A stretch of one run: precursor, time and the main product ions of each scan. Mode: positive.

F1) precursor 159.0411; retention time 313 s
               m/z  интенсивность [%]
          125.0940                100
          155.8802                100

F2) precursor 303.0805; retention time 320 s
               m/z  интенсивность [%]
           97.0146                 16
          102.9579                 14
          109.0248                 23
          109.0315                 17
          131.0736                 18
          177.0507                 17
          219.0145                 16
          221.0210                 17
          221.0305                 64
          221.0399                100
          221.0494                 83
          221.0588                 34
          242.0437                 21
          242.0536                 23

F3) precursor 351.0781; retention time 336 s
               m/z  интенсивность [%]
          103.0546                 18
          119.0461                 24
          121.0221                 15
          131.0445                 20
          147.0413                100
          163.0248                 14
          171.0435                 19
          175.0368                 48
          175.0620                 19
          176.0381                 15
          271.0642                 12
          275.0627                 25
          300.0750                 13
          303.0527                 26

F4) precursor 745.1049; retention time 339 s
               m/z  интенсивность [%]
          160.0463                 33
          160.0543                 32
          411.6517                 88
          411.6775                100
          411.7548                 82
          541.0356                 34
          541.0504                 62
          541.0652                 62
          541.0800                 46
          551.0529                 28
          551.0678                 39
          551.0827                 27
          649.8359                 62
          649.8683                 38

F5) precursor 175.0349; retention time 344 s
               m/z  интенсивность [%]
          115.0610                100
          117.9537                 97

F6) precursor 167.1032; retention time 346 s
               m/z  интенсивность [%]
           95.0418                 64
           95.0480                 96
           95.0542                 81
           96.0474                 84
           96.0537                100
           96.0599                 67
           97.0271                 48
           97.0646                 49
          103.0481                 62
          103.0546                 72
          105.0368                 55
          105.0434                 65
          111.0367                 59
          111.0434                 67

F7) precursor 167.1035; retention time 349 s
               m/z  интенсивность [%]
           95.0418                 76
           95.0480                100
           95.0542                 62
          103.0481                 58
          103.0546                 51
          105.0629                 34
          105.0694                 56
          105.0759                 40
          107.0380                 49
          107.0445                 62
          107.0511                 39
          107.0708                 35
          107.0774                 35
          124.0450                 36

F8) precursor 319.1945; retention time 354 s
               m/z  интенсивность [%]
          102.1155                 31
          102.1219                 89
          102.1283                100
          102.1347                 57
          145.0152                 28
          151.0809                 26
          169.0393                 29
          200.1079                 29
          204.0350                 26
          204.0441                 26
          243.0724                 26
          243.0823                 25
          273.0441                 37
          273.0545                 39

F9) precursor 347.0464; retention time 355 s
               m/z  интенсивность [%]
          105.0694                 55
          109.1044                 45
          131.0373                 44
          174.0300                 43
          207.0853                 51
          207.0945                 49
          217.0452                 68
          217.0546                100
          217.0639                 78
          218.0663                 45
          218.0757                 56
          245.0468                 63
          245.0567                 54
          275.0627                 44

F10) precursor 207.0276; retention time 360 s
               m/z  интенсивность [%]
          105.0694                 69
          107.0905                 71
          108.0522                 61
          118.9837                 51
          123.0356                 51
          123.1201                 61
          125.0585                 75
          132.8903                 59
          134.9777                 59
          161.0603                100
          169.0228                 67
          175.9623                 75
          177.0676                 49
          192.0248                 53

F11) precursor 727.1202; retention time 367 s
               m/z  интенсивность [%]
          175.0368                 62
          293.0319                 45
          345.0335                 50
          362.0489                 55
          411.6517                 45
          411.6775                 65
          505.0204                 46
          508.0649                 48
          520.0594                 43
          535.0253                 53
          551.0380                 67
          649.8359                 54
          682.0711                 50
          709.1042                100

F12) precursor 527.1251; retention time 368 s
               m/z  интенсивность [%]
          137.1259                 30
          159.0435                 28
          159.0516                 29
          160.0624                 28
          175.0284                 35
          175.0368                 41
          199.1478                 30
          245.0170                 28
          317.1886                 40
          317.1999                 29
          411.6517                 83
          411.6775                100
          411.7548                 54
          523.9772                 29

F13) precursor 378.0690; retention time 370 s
               m/z  интенсивность [%]
          107.9598                 59
          107.9664                 57
          119.0738                 82
          119.0807                 77
          121.0081                 57
          121.0151                 59
          133.0808                 64
          133.0881                 64
          152.9916                 68
          188.0588                 64
          188.0675                100
          188.0762                 64
          261.0782                 64
          279.2283                 61

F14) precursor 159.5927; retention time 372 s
               m/z  интенсивность [%]
          121.0501                 33
          121.0570                 89
          121.0640                100
          121.0710                 56
          155.9436                 44

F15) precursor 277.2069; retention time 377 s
               m/z  интенсивность [%]
           95.0727                 27
           95.0789                 77
           95.0851                 88
           95.0913                 55
          105.0694                100
          106.0612                 33
          107.0840                 44
          109.0978                 50
          117.0657                 43
          121.0570                 26
          133.0954                 33
          147.1029                 27
          159.9660                 28
          189.0529                 31

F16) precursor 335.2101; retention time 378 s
               m/z  интенсивность [%]
          105.0368                100
          107.0774                 47
          111.9957                 46
          119.0738                 32
          121.1060                 41
          123.0496                 33
          123.1201                 73
          130.0722                 44
          135.0441                 44
          143.0792                 41
          145.0917                 38
          164.9278                 29
          218.0569                 42
          243.0922                 32

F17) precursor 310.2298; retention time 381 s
               m/z  интенсивность [%]
          109.0912                 13
          109.0978                 12
          162.0289                 13
          162.0370                 13
          171.0352                 16
          171.0435                 15
          186.9022                 12
          189.0355                 41
          189.0442                 86
          189.0529                100
          189.0617                 60
          189.0704                 20
          262.2082                 14
          262.2185                 15

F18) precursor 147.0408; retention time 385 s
               m/z  интенсивность [%]
          129.0168                 34
          129.0240                 90
          129.0312                100
          129.0385                 49
          130.0070                 24

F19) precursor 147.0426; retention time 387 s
               m/z  интенсивность [%]
          113.9600                 71
          113.9668                100
          113.9736                 65

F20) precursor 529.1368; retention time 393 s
               m/z  интенсивность [%]
          102.0449                 31
          102.0513                 48
          102.0577                 40
          107.0971                 32
          136.0571                 37
          145.0840                 31
          145.0917                 36
          160.0302                 38
          160.0383                 39
          303.0859                 34
          303.0970                 41
          411.6517                 60
          411.6775                100
          411.7548                 67

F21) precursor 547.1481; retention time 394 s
               m/z  интенсивность [%]
           98.0180                  7
           98.0243                 10
           98.0306                  6
          127.0980                  8
          127.1051                  9
          146.0418                  5
          151.0419                  6
          207.0579                  6
          289.1959                  6
          411.6517                 96
          411.6775                100
          411.7290                 19
          411.7548                 71
          430.1130                  6

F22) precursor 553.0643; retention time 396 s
               m/z  интенсивность [%]
          133.1101                 24
          134.0790                 21
          174.0635                 24
          174.0719                 24
          175.0200                 26
          175.0284                 39
          175.0368                 29
          217.1950                 21
          227.1051                 25
          271.1375                 24
          317.1999                 24
          411.6517                100
          411.6775                 43
          411.7548                 37

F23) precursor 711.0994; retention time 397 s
               m/z  интенсивность [%]
          187.0238                 71
          187.0325                100
          187.0412                 78
          187.0499                 42
          411.6517                 64
          411.6775                 54
          411.7548                 44
          504.0788                 39
          504.0931                 35
          519.0461                 31
          519.0605                 44
          519.0751                 43
          649.8683                 44
          649.9655                 44

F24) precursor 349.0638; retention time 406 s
               m/z  интенсивность [%]
           95.0789                 24
           95.0851                 29
          102.1347                 40
          131.0518                 37
          147.0336                 39
          159.0435                 54
          160.0463                100
          161.0441                 26
          175.0284                 56
          176.0465                 65
          187.0325                 50
          247.0791                 32
          275.0732                 24
          303.0638                 22

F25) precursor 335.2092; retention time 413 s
               m/z  интенсивность [%]
           95.0480                 93
           95.0542                 91
           95.0728                 65
           95.0789                 76
           97.9614                100
           97.9677                 93
          109.0978                 65
          131.0882                 61
          139.1038                 61
          161.0441                 63
          161.0522                 67
          189.0791                 76
          211.1538                 65
          221.0494                 63

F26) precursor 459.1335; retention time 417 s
               m/z  интенсивность [%]
          111.0835                 26
          119.0807                 31
          121.0570                 32
          161.1247                 25
          222.0893                 25
          223.1221                 35
          233.1359                 27
          251.0984                100
          252.0957                 38
          293.0427                 36
          305.0461                 26
          411.6517                 63
          411.6775                 61
          411.7548                 44

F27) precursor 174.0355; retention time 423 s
               m/z  интенсивность [%]
          114.0889                100
          118.0641                 96

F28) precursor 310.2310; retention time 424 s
               m/z  интенсивность [%]
          149.0891                 12
          151.0965                 11
          161.0522                 20
          161.0603                 32
          161.0683                 21
          163.0329                 11
          189.0267                 18
          189.0355                 49
          189.0442                 89
          189.0529                100
          189.0617                 88
          189.0704                 57
          189.0791                 34
          189.0879                 17

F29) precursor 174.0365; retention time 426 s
               m/z  интенсивность [%]
          112.9791                 62
          112.9859                100
          112.9926                 76

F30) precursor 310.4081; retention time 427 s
               m/z  интенсивность [%]
           95.0480                 16
           95.0542                 16
           95.0851                 11
           95.0913                 11
          111.0835                 13
          115.0814                 16
          137.1036                 11
          147.1029                 15
          150.9248                 11
          159.0115                 15
          161.0925                 11
          171.0352                 22
          189.0529                100
          217.0546                 18

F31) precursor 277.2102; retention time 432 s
               m/z  интенсивность [%]
           95.0728                 59
           95.0789                100
           95.0851                 89
           95.0913                 37
          105.0759                 87
          109.1044                 43
          121.0990                 88
          129.9635                 40
          131.0882                 70
          133.0734                 38
          135.0958                 38
          163.1059                 86
          171.0435                 49
          189.0529                100

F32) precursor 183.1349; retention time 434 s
               m/z  интенсивность [%]
           95.0789                 60
           95.0851                 53
           99.0140                 71
           99.0203                 60
          103.1255                 58
          103.1320                 56
          105.0629                 98
          105.0694                100
          105.0889                 49
          119.0807                 82
          119.0876                 91
          119.0946                 49
          136.0349                 58
          136.0423                 76

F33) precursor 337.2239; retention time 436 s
               m/z  интенсивность [%]
          102.1219                100
          109.0580                 21
          109.1044                 20
          119.0807                 16
          131.0082                 32
          148.1137                 18
          150.0834                 17
          152.1131                 18
          158.0200                 25
          179.0762                 25
          202.1705                 26
          202.9931                 22
          231.1812                 21
          239.0886                 32

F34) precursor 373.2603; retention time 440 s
               m/z  интенсивность [%]
           97.1022                 35
           97.1084                 31
           99.0772                 35
           99.0835                 26
          102.0321                 24
          102.0385                 46
          102.0449                 86
          102.0513                100
          102.0577                 69
          102.0641                 37
          102.0705                 24
          111.1103                 27
          125.0940                 36
          191.1808                 26

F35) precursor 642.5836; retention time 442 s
               m/z  интенсивность [%]
          102.0513                 51
          144.0379                 74
          171.0850                 39
          173.0594                 42
          175.0788                 57
          209.1835                 84
          287.0615                 38
          290.0930                100
          290.2229                 50
          310.2370                 81
          411.6517                 44
          411.6775                 71
          411.7548                 50
          423.9709                 32

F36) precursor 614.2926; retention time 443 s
               m/z  интенсивность [%]
          144.0303                 32
          144.0379                 33
          186.9977                 33
          195.0198                 32
          221.0588                 36
          221.0683                 43
          287.0507                 36
          287.0615                 62
          287.0722                 50
          320.0908                 34
          343.0663                 36
          411.6517                 91
          411.6775                100
          411.7548                 82

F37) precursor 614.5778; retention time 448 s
               m/z  интенсивность [%]
          189.0529                 35
          205.1523                 40
          255.0386                 33
          255.0488                 68
          255.0589                 94
          255.0690                100
          255.0792                 62
          279.2283                 33
          279.2390                 40
          279.2920                 35
          411.6517                 62
          411.6775                 85
          411.7548                 62
          428.6917                 43

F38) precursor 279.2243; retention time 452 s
               m/z  интенсивность [%]
          105.0629                 41
          105.0694                 61
          105.0759                 41
          109.0912                 37
          109.0978                 66
          109.1044                 55
          121.0990                 40
          131.0736                 40
          131.0809                 37
          149.0194                 42
          189.0355                 44
          189.0442                 88
          189.0529                100
          189.0617                 63

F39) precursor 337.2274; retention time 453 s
               m/z  интенсивность [%]
          111.0367                 64
          119.0807                 56
          149.1279                 79
          151.1043                 87
          157.0239                100
          159.0356                 56
          169.1385                 92
          245.1065                 54
          262.2391                 62
          264.9922                 69
          289.0663                 69
          312.8826                 62
          313.1859                 51
          323.2231                 67

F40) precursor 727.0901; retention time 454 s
               m/z  интенсивность [%]
          185.0661                 49
          185.0747                 48
          185.0834                 40
          209.1927                 44
          308.1152                 41
          310.2146                 86
          310.2258                100
          310.2370                 62
          411.6517                 63
          411.6775                 63
          411.7548                 44
          649.8359                 61
          649.8683                 50
          709.1212                 43

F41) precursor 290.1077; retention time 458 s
               m/z  интенсивность [%]
           95.0851                 83
           95.0913                 71
          100.9636                 71
          131.0009                 66
          135.1031                 68
          135.1105                 90
          144.0760                100
          144.0837                 73
          147.0798                 68
          147.0875                 88
          159.0676                 78
          159.0756                 71
          191.1018                 83
          250.1835                 63

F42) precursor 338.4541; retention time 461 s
               m/z  интенсивность [%]
          102.1219                 86
          105.0694                 92
          109.0978                 81
          111.0032                 86
          116.9626                 84
          128.0305                 73
          130.0577                 78
          132.9563                 76
          135.0736                 81
          136.0719                 92
          144.0456                 73
          149.0891                100
          229.1867                 89
          251.0984                 89

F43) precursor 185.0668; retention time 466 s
               m/z  интенсивность [%]
           99.0898                 17
           99.0962                 47
           99.1025                 57
           99.1088                 34
          102.1283                100
          109.0248                 49
          109.0912                 38
          126.9691                 41
          144.9923                 39
          181.0533                 22

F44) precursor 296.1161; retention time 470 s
               m/z  интенсивность [%]
          107.0774                 94
          107.0840                 74
          109.0978                 92
          109.1044                100
          119.0807                 92
          119.0876                 64
          175.1376                 64
          248.9795                 92
          249.9826                 83
          264.9819                 89
          264.9922                 92
          265.0026                 75
          266.9913                 77
          267.0017                 74

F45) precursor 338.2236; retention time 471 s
               m/z  интенсивность [%]
           95.0789                 39
           98.9761                 48
           98.9824                 67
           98.9887                 45
          102.1347                 38
          107.0708                 38
          107.0840                 44
          113.0601                 38
          209.0274                 76
          267.9469                 42
          281.0247                100
          296.2368                 42
          299.0527                 80
          301.0770                 52

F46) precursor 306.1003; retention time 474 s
               m/z  интенсивность [%]
           95.0851                 97
           95.0913                 82
          101.0529                 61
          101.0593                 68
          119.0876                 63
          129.0745                 63
          129.0818                 61
          159.0996                 71
          159.1076                100
          159.1156                 71
          212.1239                 71
          219.1649                 68
          219.1743                 71
          241.1849                 66

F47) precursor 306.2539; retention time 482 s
               m/z  интенсивность [%]
           95.0789                 34
           95.0851                 56
           95.0913                 60
           97.0646                 40
           97.0709                 44
          107.0511                 90
          107.0840                 95
          111.0434                 42
          119.0807                 90
          127.0049                 40
          133.0954                100
          145.0993                 44
          147.1106                 55
          161.0764                 41

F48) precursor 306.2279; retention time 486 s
               m/z  интенсивность [%]
           97.0646                 71
           97.0709                 61
          109.0779                 74
          115.0337                 84
          123.0497                 90
          131.0446                 97
          131.0954                 94
          145.0688                 87
          165.0502                100
          214.1544                 94
          217.2043                 68
          249.0296                 71

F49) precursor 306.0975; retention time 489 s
               m/z  интенсивность [%]
          118.0848                 54
          121.1619                 23
          143.0868                100
          147.0875                 48
          155.8960                 21
          163.1059                 59
          185.1179                 54

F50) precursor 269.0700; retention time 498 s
               m/z  интенсивность [%]
           95.0789                 26
           95.0851                 34
           98.9761                 76
           98.9824                100
           98.9887                 60
           98.9950                 24
          100.9699                 27
          100.9763                 22
          102.1283                 25
          157.0955                 23
          170.9688                 24
          186.2083                 23
          186.2169                 27
          227.0381                 28

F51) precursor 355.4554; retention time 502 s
               m/z  интенсивность [%]
          109.0978                 88
          109.1044                100
          125.0940                 83
          128.0808                 90
          128.0880                 76
          133.0515                 71
          133.0588                 74
          144.0303                 79
          144.0379                 90
          147.0875                 74
          166.1617                 76
          188.1023                 79
          190.9789                 74
          280.0886                 76

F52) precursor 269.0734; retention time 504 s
               m/z  интенсивность [%]
           95.0789                 15
           98.9697                 17
           98.9761                 65
           98.9824                100
           98.9887                 77
           98.9950                 36
          102.1155                 25
          102.1219                 25
          102.1283                 15
          103.0352                 16
          121.0920                 17
          131.0009                 15
          195.1085                 16
          195.1174                 16

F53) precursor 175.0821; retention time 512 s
               m/z  интенсивность [%]
           96.9958                 33
           97.0021                 49
           97.0083                 27
          103.0417                 63
          125.0656                 49
          130.0649                100
          155.8802                 33
          156.0785                 57

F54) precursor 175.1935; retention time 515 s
               m/z  интенсивность [%]
           95.0789                 31
           95.0851                 33
           95.0913                 16
          103.0481                100
          117.0657                 31
          119.0530                 21
          131.0809                 42

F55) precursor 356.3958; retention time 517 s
               m/z  интенсивность [%]
           95.0789                 85
           95.0851                100
           95.0913                 78
          107.0774                 57
          107.0840                 64
          109.0912                 57
          109.0978                 59
          110.1017                 49
          110.1084                 53
          119.0738                 61
          119.0807                 80
          119.0876                 55
          135.1105                 43
          135.1179                 43

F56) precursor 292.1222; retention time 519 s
               m/z  интенсивность [%]
          102.1219                 67
          105.0629                 62
          115.0542                 64
          115.9551                 74
          116.0577                 79
          128.9231                 74
          132.0862                 87
          133.1247                100
          135.1179                 79
          147.1029                 87
          167.9841                 67
          173.0177                 72
          205.0523                 72
          219.0615                 77

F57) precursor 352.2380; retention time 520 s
               m/z  интенсивность [%]
           95.0728                 44
           95.0789                100
           95.0851                100
           95.0913                 45
           97.0772                 36
           97.0834                 33
          123.0356                 41
          123.0426                 50
          144.0303                 36
          144.0989                 39
          145.0917                 36
          145.0993                 42
          254.1367                 44
          254.1469                 35

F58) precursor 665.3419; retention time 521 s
               m/z  интенсивность [%]
          170.0896                 54
          171.1016                 34
          209.1835                 44
          219.0897                 34
          220.0025                 40
          292.2062                 50
          326.0839                 35
          338.2486                 35
          411.6517                100
          411.6775                 92
          411.7548                 54
          649.8359                 69
          649.9655                 42
          665.3398                 79

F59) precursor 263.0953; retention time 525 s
               m/z  интенсивность [%]
           97.9614                 42
           97.9677                 53
           97.9740                 34
          100.9572                 27
          100.9636                 39
          100.9699                 22
          102.1219                 53
          105.0694                 46
          107.0840                 37
          110.1084                 61
          143.0868                 49
          175.0452                100
          219.0991                 59

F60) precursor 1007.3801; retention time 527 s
               m/z  интенсивность [%]
          226.2159                 36
          338.2135                 27
          411.6517                 59
          411.6775                 37
          411.7548                 33
          421.2162                 27
          508.0936                 63
          509.0818                 25
          509.1391                 24
          649.8359                 27
          671.1680                 23
          942.1623                100
          942.2013                 89
          942.3182                 37

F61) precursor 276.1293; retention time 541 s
               m/z  интенсивность [%]
           95.0789                 35
           95.0851                 45
          105.0629                 39
          107.0445                 35
          107.0511                 39
          107.0708                 35
          107.0774                 77
          107.0840                100
          107.0906                 77
          107.0971                 34
          109.0978                 44
          109.1044                 46
          119.0738                 34
          119.0807                 42

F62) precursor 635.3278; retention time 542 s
               m/z  интенсивность [%]
          159.0996                 64
          174.0802                 44
          181.1901                 37
          209.1927                 62
          227.0764                 37
          231.1040                 65
          271.0433                 43
          303.0749                 66
          310.2370                 45
          338.2252                 38
          411.6517                100
          411.6775                 73
          411.7548                 58
          564.3259                 79

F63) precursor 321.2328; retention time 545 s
               m/z  интенсивность [%]
           95.0728                 22
           95.0789                 28
           97.0897                 27
           97.0959                 47
           97.1022                 39
          102.1155                 53
          102.1219                 94
          102.1283                100
          102.1347                 68
          102.1411                 27
          107.0708                 27
          107.0774                 34
          107.0840                 24
          147.1106                 23

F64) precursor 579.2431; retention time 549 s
               m/z  интенсивность [%]
          110.1017                 34
          110.1084                 30
          149.0193                 29
          149.0349                 44
          149.0426                 56
          149.0504                 38
          150.0289                 31
          301.1541                 28
          301.1651                 34
          334.1147                 32
          411.6517                 93
          411.6775                 52
          411.7548                100
          498.3772                 28

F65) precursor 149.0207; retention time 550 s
               m/z  интенсивность [%]
          134.9408                100

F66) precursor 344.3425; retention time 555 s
               m/z  интенсивность [%]
           95.0789                 74
           95.0851                 96
           95.0913                 58
          102.0834                 57
          105.0694                 77
          118.0848                 44
          121.1060                 45
          133.0954                 44
          155.0724                 57
          206.9939                 43
          265.0129                 68
          281.0567                100
          284.0137                 52
          295.1229                 44

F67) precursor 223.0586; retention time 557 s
               m/z  интенсивность [%]
           99.0645                 25
           99.0709                 30
          107.0840                 33
          149.0891                 39
          162.9599                 29
          189.0966                 22
          189.9797                 40
          190.9965                 76
          191.9984                 34
          207.0305                100
          209.0182                 65
          210.0018                 34
          211.0154                 42

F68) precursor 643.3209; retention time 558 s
               m/z  интенсивность [%]
          106.0481                 45
          209.1835                 43
          209.1927                 41
          226.1967                 75
          226.2063                 70
          226.2159                 45
          306.1008                 60
          306.1119                 52
          310.2258                 69
          310.2370                 89
          310.2482                 65
          411.6517                 88
          411.6775                100
          411.7548                 67

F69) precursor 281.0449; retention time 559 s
               m/z  интенсивность [%]
          109.0580                 26
          109.0646                 28
          113.9804                 20
          115.0542                 21
          121.0990                 19
          149.0116                 67
          149.0193                100
          149.0271                 76
          149.0349                 28
          159.0756                 23
          168.0746                 22
          171.0435                 30
          171.0518                 28
          189.0355                 20

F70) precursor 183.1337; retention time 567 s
               m/z  интенсивность [%]
           97.0208                 16
           97.0271                 17
           97.0334                  8
          102.1283                100
          126.9548                  7
          127.9730                 17

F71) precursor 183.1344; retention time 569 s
               m/z  интенсивность [%]
           98.9508                 17
           98.9571                 20
          102.1219                100
          113.9465                 21
          116.9832                 15
          128.9591                 18
          148.9573                 23
          153.1330                 18
          167.0798                 16

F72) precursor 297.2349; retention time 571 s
               m/z  интенсивность [%]
           95.0542                 29
           95.0727                 31
           95.0789                 85
           95.0851                100
           95.0913                 65
           95.0975                 30
          102.1219                 31
          102.1283                 30
          109.0978                 38
          109.1044                 54
          109.1111                 37
          119.0876                 27
          119.0946                 34
          183.1358                 31

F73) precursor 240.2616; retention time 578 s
               m/z  интенсивность [%]
           96.9333                 34
           96.9395                 36
          102.1219                100
          107.0905                 35
          109.0978                 51
          113.9668                 46
          116.0577                 35
          117.9399                 31
          126.9763                 45
          132.9562                 46
          147.1029                 31
          169.0971                 29
          174.9612                 29
          183.0928                 35

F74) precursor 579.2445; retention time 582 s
               m/z  интенсивность [%]
           97.0959                 38
           97.1022                 36
          147.0567                 36
          167.0224                 37
          167.0306                 38
          167.0552                 37
          167.0634                 53
          167.0716                 37
          219.1367                 46
          326.1642                 46
          326.1756                 46
          411.6517                100
          411.6774                 84
          411.7548                100

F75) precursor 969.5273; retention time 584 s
               m/z  интенсивность [%]
          235.0988                 15
          411.6517                 29
          411.6774                 27
          533.2346                 21
          534.2176                 16
          561.2222                 87
          562.2307                 32
          579.2537                 75
          580.2324                 25
          581.2578                 21
          649.8682                 19
          942.1622                 81
          942.2012                100
          942.3182                 64

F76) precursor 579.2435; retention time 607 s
               m/z  интенсивность [%]
          105.0368                 23
          117.0519                 24
          117.0588                 25
          129.0601                 27
          147.1106                 27
          177.1014                 27
          411.6517                 77
          411.6774                100
          411.7290                 30
          411.7548                 87
          515.2910                 24
          575.3930                 42
          575.4083                 46
          575.4235                 30

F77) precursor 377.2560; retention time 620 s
               m/z  интенсивность [%]
           95.0789                 72
           95.0851                 83
           95.0913                 57
           96.0848                 96
           96.0910                100
           97.0959                 66
          105.0629                 64
          105.0694                100
          105.0759                 72
          109.0978                 74
          109.1044                 62
          109.1111                 53
          125.0940                 59
          133.0954                 54

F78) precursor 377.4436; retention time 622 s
               m/z  интенсивность [%]
           95.0727                 71
           95.0789                100
           95.0851                 94
           95.0913                 52
           96.0786                 43
           96.0848                 77
           96.0910                 57
          109.1044                 60
          109.1111                 57
          138.1317                 40
          149.0116                 49
          190.1548                 54
          190.1636                 57
          320.1703                 43

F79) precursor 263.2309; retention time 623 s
               m/z  интенсивность [%]
           95.0727                 33
           95.0789                 70
           95.0851                100
           95.0913                 79
           96.0848                 28
          105.0629                 53
          105.0694                 71
          105.0759                 47
          112.0091                 39
          112.0159                 32
          118.9629                 33
          119.0807                 26
          137.0887                 30
          145.9574                 28

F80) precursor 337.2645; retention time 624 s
               m/z  интенсивность [%]
          102.1026                 41
          102.1219                 49
          107.0840                 58
          133.0881                 62
          150.9716                 70
          158.9795                 91
          160.9716                100
          174.9528                 80
          176.9493                 42
          177.0000                 60
          184.9883                 74
          191.0052                 57
          192.9588                 95
          197.0026                 57

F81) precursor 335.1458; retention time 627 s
               m/z  интенсивность [%]
           95.0789                 78
           95.0851                100
           95.0913                 78
           95.0975                 39
          121.0990                 32
          140.9902                 32
          143.0032                 37
          166.9813                 39
          166.9895                 31
          170.9854                 38
          172.9843                 31
          172.9926                 31
          174.9696                 31
          174.9780                 31

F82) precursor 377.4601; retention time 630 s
               m/z  интенсивность [%]
           95.0789                 86
           95.0851                100
           95.0913                 58
           96.0723                 64
           96.0786                 73
           96.0848                 65
          109.0978                 49
          110.1017                 72
          110.1084                 71
          110.1151                 51
          120.0947                 47
          124.1157                 56
          163.1383                 46
          304.2923                 57

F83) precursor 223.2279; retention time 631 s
               m/z  интенсивность [%]
           96.9333                 13
           96.9395                 15
           97.9677                 11
           98.9634                 21
           98.9697                 19
          136.0867                 23
          151.0184                 14
          162.9599                 17
          163.9749                 17
          189.0267                 13
          190.9965                100
          191.9808                 15
          196.9669                 17
          209.0090                 58

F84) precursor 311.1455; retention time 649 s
               m/z  интенсивность [%]
           95.0727                 31
           95.0789                 66
           95.0851                 77
           95.0913                 50
          105.0694                100
          107.0840                 34
          111.0768                 50
          113.0534                 35
          121.0990                 94
          133.1027                 42
          135.1105                 41
          147.1106                 51
          161.1328                 47
          189.0442                 50

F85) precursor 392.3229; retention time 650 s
               m/z  интенсивность [%]
           95.0789                 51
           95.0851                 62
          135.1105                 71
          172.1250                 55
          173.1179                 53
          175.1292                 83
          183.1014                 68
          197.1185                 80
          213.1704                 56
          267.1573                100
          267.1885                 61
          298.2515                 58
          376.3010                 53
          377.2872                 53

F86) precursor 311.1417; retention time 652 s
               m/z  интенсивность [%]
           95.0789                 48
           95.0851                 61
           95.0913                 47
           95.0975                 31
           97.0959                 57
           97.1022                 48
          102.1283                 32
          102.1347                 33
          111.1170                 34
          184.9883                 33
          189.0355                 39
          189.0442                 88
          189.0529                100
          189.0617                 54

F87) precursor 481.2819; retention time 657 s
               m/z  интенсивность [%]
          149.0426                 23
          149.0504                 32
          149.0581                 25
          266.2550                 27
          266.2654                 36
          355.1936                 36
          355.2056                 60
          355.2175                 85
          355.2295                 88
          355.2415                 48
          411.6517                 61
          411.6774                 49
          411.7548                 32
          481.2858                100

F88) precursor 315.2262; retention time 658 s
               m/z  интенсивность [%]
           97.0897                 25
           97.0959                 38
           97.1022                 34
           97.1084                 18
          102.1155                 54
          102.1219                100
          102.1283                 84
          102.1347                 37
          102.1411                 15
          186.9804                 22
          186.9890                 20
          189.0355                 24
          189.0442                 26
          190.0497                 16

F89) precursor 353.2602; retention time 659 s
               m/z  интенсивность [%]
           97.1210                 53
           97.1272                 66
          105.0694                 68
          119.9694                 61
          171.9667                 81
          171.9750                100
          171.9833                 71
          173.9629                 68
          218.8642                 54
          221.0683                 54
          221.0777                 63
          222.0325                 68
          222.0419                 85
          224.0337                 56

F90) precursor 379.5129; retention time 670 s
               m/z  интенсивность [%]
           95.0789                 71
           95.0851                100
           95.0913                 82
           97.1022                 48
          109.0912                 64
          109.0978                 66
          121.0990                 82
          121.1060                 72
          123.1201                 49
          135.1105                 46
          135.1179                 71
          135.1253                 49
          252.1764                 68
          252.1865                 73

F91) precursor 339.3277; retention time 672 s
               m/z  интенсивность [%]
           95.0789                 58
           95.0851                 68
           95.0913                 61
           95.0975                 34
           97.0897                 47
           97.0959                 97
           97.1022                100
           97.1084                 57
          107.0840                 56
          107.0905                 51
          109.0978                 45
          121.0920                 59
          121.0990                 74
          121.1060                 46

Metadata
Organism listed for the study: Fungi
Acquired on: micrOTOF
Preparation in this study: Crude extracts of fungal pure cultures analysed by UPLC-HR-ESI-MS/MS on a micrOTOF instrument.
Method: UPLC-HR-ESI-MS/MS micrOTOF
Setting: root endosphere of plants, Europe
Material: crude extract of pure culture
Project: Metabolomics-based chemotaxonomy of root endophytic fungi - UPLC-HR-ESI-MS/MS dataset
Repository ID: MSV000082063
